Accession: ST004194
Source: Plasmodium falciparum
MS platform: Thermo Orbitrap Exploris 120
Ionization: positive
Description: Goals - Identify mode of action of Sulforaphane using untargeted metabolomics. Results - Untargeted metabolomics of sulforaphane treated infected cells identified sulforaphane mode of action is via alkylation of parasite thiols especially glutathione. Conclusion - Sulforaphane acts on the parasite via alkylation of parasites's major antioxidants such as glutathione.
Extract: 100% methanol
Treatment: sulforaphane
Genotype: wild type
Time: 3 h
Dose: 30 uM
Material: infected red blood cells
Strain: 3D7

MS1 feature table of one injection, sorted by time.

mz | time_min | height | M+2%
383.331 | 3.49 | 4.6e5 | -
801.684 | 3.49 | 4.1e5 | -
227.183 | 3.49 | 3.4e5 | -
87.177 | 3.51 | 2.0e6 | -
753.562 | 3.51 | 1.5e6 | -
761.634 | 3.51 | 1.4e6 | -
693.526 | 3.51 | 7.7e5 | -
632.525 | 3.51 | 6.4e5 | -
734.612 | 3.51 | 5.9e5 | -
349.274 | 3.51 | 5.6e5 | -
389.812 | 3.51 | 5.3e5 | -
228.173 | 3.51 | 4.6e5 | -
881.595 | 3.51 | 3.7e5 | -
288.290 | 3.51 | 3.5e5 | -
300.290 | 3.51 | 3.2e5 | -
308.091 | 3.51 | 2.5e5 | -
738.542 | 3.51 | 2.5e5 | -
760.669 | 3.52 | 5.9e5 | -
90.179 | 3.52 | 2.7e5 | -
86.729 | 3.52 | 2.2e5 | -
761.517 | 3.54 | 6.2e5 | -
820.584 | 3.54 | 3.6e5 | -
132.102 | 3.54 | 2.7e5 | -
85.172 | 3.54 | 2.4e5 | -
792.573 | 3.55 | 3.6e5 | -
841.577 | 3.55 | 3.2e5 | -
401.341 | 3.55 | 2.2e5 | -
800.617 | 3.57 | 1.4e6 | -
724.528 | 3.57 | 1.2e6 | -
760.487 | 3.57 | 5.1e5 | -
663.120 | 3.57 | 3.5e5 | -
313.107 | 3.57 | 2.3e5 | -
370.355 | 3.58 | 1.1e6 | -
90.067 | 3.58 | 5.2e5 | -
738.583 | 3.58 | 4.2e5 | -
786.527 | 3.58 | 4.1e5 | -
684.556 | 3.58 | 3.7e5 | -
810.530 | 3.58 | 3.1e5 | -
767.580 | 3.58 | 2.3e5 | -
634.541 | 3.60 | 2.2e6 | -
637.560 | 3.60 | 1.9e6 | -
82.953 | 3.60 | 1.6e6 | -
786.553 | 3.60 | 7.6e5 | -
758.525 | 3.60 | 6.3e5 | -
752.524 | 3.60 | 6.1e5 | -
687.576 | 3.60 | 5.5e5 | -
717.563 | 3.60 | 5.1e5 | -
84.845 | 3.60 | 4.2e5 | -
349.274 | 3.60 | 4.1e5 | -
616.177 | 3.60 | 3.7e5 | -
625.236 | 3.60 | 3.5e5 | -
269.129 | 3.60 | 3.0e5 | -
131.118 | 3.60 | 2.9e5 | -
80.062 | 3.60 | 2.8e5 | -
660.557 | 3.62 | 2.1e6 | -
760.621 | 3.62 | 2.0e6 | -
760.500 | 3.62 | 6.5e5 | -
538.163 | 3.62 | 5.0e5 | -
756.590 | 3.62 | 4.9e5 | -
190.148 | 3.62 | 3.7e5 | -
769.592 | 3.62 | 3.7e5 | -
82.505 | 3.62 | 2.7e5 | -
538.520 | 3.63 | 6.2e5 | -
836.543 | 3.63 | 6.0e5 | -
771.608 | 3.63 | 3.6e5 | -
82.840 | 3.63 | 3.3e5 | -
1031.809 | 3.63 | 2.9e5 | -
179.035 | 3.63 | 2.4e5 | -
788.567 | 3.65 | 1.1e6 | -
734.527 | 3.65 | 8.0e5 | -
166.086 | 3.65 | 4.0e5 | -
680.480 | 3.65 | 3.9e5 | -
86.060 | 3.65 | 2.9e5 | -
610.541 | 3.66 | 1.7e6 | -
608.525 | 3.66 | 5.2e5 | -
190.107 | 3.66 | 3.5e5 | -
748.615 | 3.66 | 3.2e5 | -
568.566 | 3.66 | 2.8e5 | -
659.544 | 3.68 | 4.4e5 | -
832.241 | 3.68 | 4.0e5 | -
760.723 | 3.69 | 2.8e5 | -
194.118 | 3.69 | 2.7e5 | -
760.462 | 3.71 | 4.2e5 | -
855.578 | 3.71 | 2.5e5 | -
78.287 | 3.71 | 2.3e5 | -
809.654 | 3.72 | 3.9e5 | -
123.055 | 3.72 | 3.9e5 | -
288.093 | 3.72 | 3.6e5 | -
196.097 | 3.72 | 3.1e5 | -
757.594 | 3.72 | 2.6e5 | -
750.592 | 3.74 | 1.1e6 | -
760.513 | 3.74 | 9.3e5 | -
729.563 | 3.74 | 3.3e5 | -
85.843 | 3.74 | 2.6e5 | -
734.534 | 3.75 | 4.4e5 | -
689.592 | 3.75 | 3.7e5 | -
884.612 | 3.75 | 3.5e5 | -
734.515 | 3.75 | 3.4e5 | -
624.557 | 3.75 | 3.2e5 | -
124.087 | 3.75 | 3.1e5 | -
